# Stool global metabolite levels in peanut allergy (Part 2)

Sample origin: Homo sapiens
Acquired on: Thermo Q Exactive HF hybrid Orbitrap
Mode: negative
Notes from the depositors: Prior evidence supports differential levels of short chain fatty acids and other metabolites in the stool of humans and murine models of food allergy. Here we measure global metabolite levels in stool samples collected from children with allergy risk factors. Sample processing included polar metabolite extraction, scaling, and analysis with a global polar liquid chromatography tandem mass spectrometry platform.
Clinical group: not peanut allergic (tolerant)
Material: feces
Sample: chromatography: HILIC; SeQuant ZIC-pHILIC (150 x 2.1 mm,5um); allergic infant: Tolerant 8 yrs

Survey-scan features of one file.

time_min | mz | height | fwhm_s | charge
7.02 | 315.1670 | 5.8e4 | 40 | -
7.02 | 305.1175 | 5.3e4 | 24 | -
7.02 | 112.0226 | 5.2e4 | 8 | -
7.02 | 299.1135 | 4.6e4 | 21 | -
7.05 | 147.0446 | 2.1e5 | 15 | -
7.05 | 212.0560 | 1.9e5 | 35 | -
7.05 | 159.0293 | 1.9e5 | 26 | -
7.05 | 216.0509 | 1.7e5 | 16 | -
7.05 | 245.1391 | 1.5e5 | 23 | -
7.05 | 216.0331 | 1.2e5 | 16 | -
7.05 | 201.0764 | 1.2e5 | 24 | -
7.05 | 357.2506 | 1.1e5 | 38 | -
7.05 | 170.0454 | 1.1e5 | 24 | -
7.05 | 115.0756 | 8.6e4 | 11 | -
7.05 | 175.0244 | 8.5e4 | 18 | -
7.05 | 101.0235 | 8.4e4 | 29 | -
7.05 | 115.0390 | 8.2e4 | 15 | -
7.05 | 240.1169 | 8.0e4 | 18 | -
7.05 | 180.1076 | 7.5e4 | 16 | -
7.05 | 177.0396 | 7.1e4 | 29 | -
7.05 | 96.9688 | 7.1e4 | 25 | -
7.05 | 231.0982 | 7.1e4 | 23 | -
7.05 | 335.1247 | 6.4e4 | 24 | -
7.05 | 232.0823 | 6.0e4 | 16 | -
7.05 | 187.0609 | 5.9e4 | 14 | -
7.05 | 140.0540 | 5.6e4 | 10 | -
7.05 | 269.1394 | 5.3e4 | 32 | -
7.05 | 88.0395 | 5.2e4 | 32 | -
7.05 | 248.0537 | 5.1e4 | 19 | -
7.05 | 170.0088 | 5.0e4 | 11 | -
7.05 | 242.1030 | 4.8e4 | 16 | -
7.05 | 180.0664 | 4.7e4 | 10 | -
7.05 | 274.1296 | 4.6e4 | 26 | -
7.05 | 204.0635 | 4.6e4 | 13 | -
7.07 | 176.0559 | 2.4e5 | 19 | -
7.07 | 253.0829 | 2.1e5 | 23 | -
7.07 | 214.0716 | 1.7e5 | 24 | -
7.07 | 172.0196 | 1.3e5 | 19 | -
7.07 | 263.0770 | 8.8e4 | 32 | -
7.07 | 143.0342 | 8.7e4 | 40 | -
7.07 | 149.0271 | 8.2e4 | 26 | -
7.07 | 185.0925 | 8.1e4 | 33 | -
7.07 | 157.0865 | 8.1e4 | 27 | -
7.07 | 151.0827 | 7.8e4 | 21 | -
7.07 | 531.2289 | 6.9e4 | 18 | -
7.07 | 193.1075 | 6.7e4 | 21 | -
7.07 | 273.0978 | 6.7e4 | 35 | -
7.07 | 135.0730 | 6.6e4 | 6 | -
7.07 | 95.9791 | 6.4e4 | 24 | -
7.07 | 171.0294 | 6.4e4 | 18 | -
7.07 | 220.0822 | 6.0e4 | 21 | -
7.07 | 291.1082 | 4.7e4 | 23 | -
7.07 | 98.0236 | 4.7e4 | 54 | -
7.07 | 229.1191 | 4.6e4 | 10 | -
7.10 | 248.1138 | 2.3e5 | 24 | 1
7.10 | 149.0707 | 2.1e5 | 26 | -
7.10 | 177.0763 | 1.2e5 | 23 | -
7.10 | 179.0457 | 1.1e5 | 21 | -
7.10 | 677.2871 | 8.1e4 | 34 | 1
7.10 | 291.0985 | 7.8e4 | 18 | -
7.10 | 204.0872 | 7.1e4 | 34 | -
7.10 | 220.0647 | 6.3e4 | 14 | -
7.10 | 228.0873 | 6.1e4 | 46 | -
7.10 | 270.0981 | 6.0e4 | 31 | -
7.10 | 286.0932 | 5.7e4 | 23 | -
7.10 | 375.1197 | 4.5e4 | 16 | -
7.12 | 121.0573 | 2.9e5 | 27 | -
7.12 | 172.1020 | 1.5e5 | 17 | -
7.12 | 128.0346 | 9.1e4 | 19 | -
7.12 | 237.0072 | 7.8e4 | 17 | -
7.12 | 171.0656 | 7.8e4 | 25 | -
7.12 | 345.1303 | 7.0e4 | 18 | -
7.12 | 161.0645 | 5.6e4 | 13 | -
7.12 | 387.1406 | 5.5e4 | 17 | -
7.12 | 257.1393 | 4.8e4 | 18 | -
7.15 | 140.9680 | 2.1e5 | 8 | -
7.15 | 116.0709 | 9.2e4 | 14 | -
7.15 | 243.0984 | 8.9e4 | 72 | -
7.15 | 157.0125 | 7.4e4 | 10 | -
7.15 | 72.9920 | 7.4e4 | 32 | -
7.15 | 127.0391 | 5.3e4 | 34 | -
7.15 | 141.0185 | 5.1e4 | 11 | -
7.15 | 113.0235 | 4.7e4 | 24 | -
7.18 | 107.0494 | 5.0e4 | 9 | -
7.18 | 277.1166 | 4.7e4 | 14 | -
7.21 | 91.0544 | 2.6e5 | 14 | -
7.21 | 339.0931 | 2.2e5 | 22 | -
7.21 | 321.0825 | 8.5e4 | 30 | -
7.21 | 172.0211 | 6.9e4 | 17 | -
7.21 | 136.0339 | 6.4e4 | 14 | -
7.21 | 157.0127 | 5.9e4 | 11 | -
7.21 | 95.9792 | 5.5e4 | 23 | -
7.21 | 251.1145 | 5.2e4 | 14 | -
7.23 | 151.0394 | 3.4e5 | 20 | -
7.23 | 140.9679 | 2.6e5 | 6 | -
7.23 | 144.9748 | 2.1e5 | 79 | -
7.23 | 125.0348 | 2.0e5 | 11 | -
7.23 | 181.0613 | 1.8e5 | 22 | -
7.23 | 191.0192 | 1.1e5 | 14 | -
7.23 | 201.0402 | 8.7e4 | 36 | -
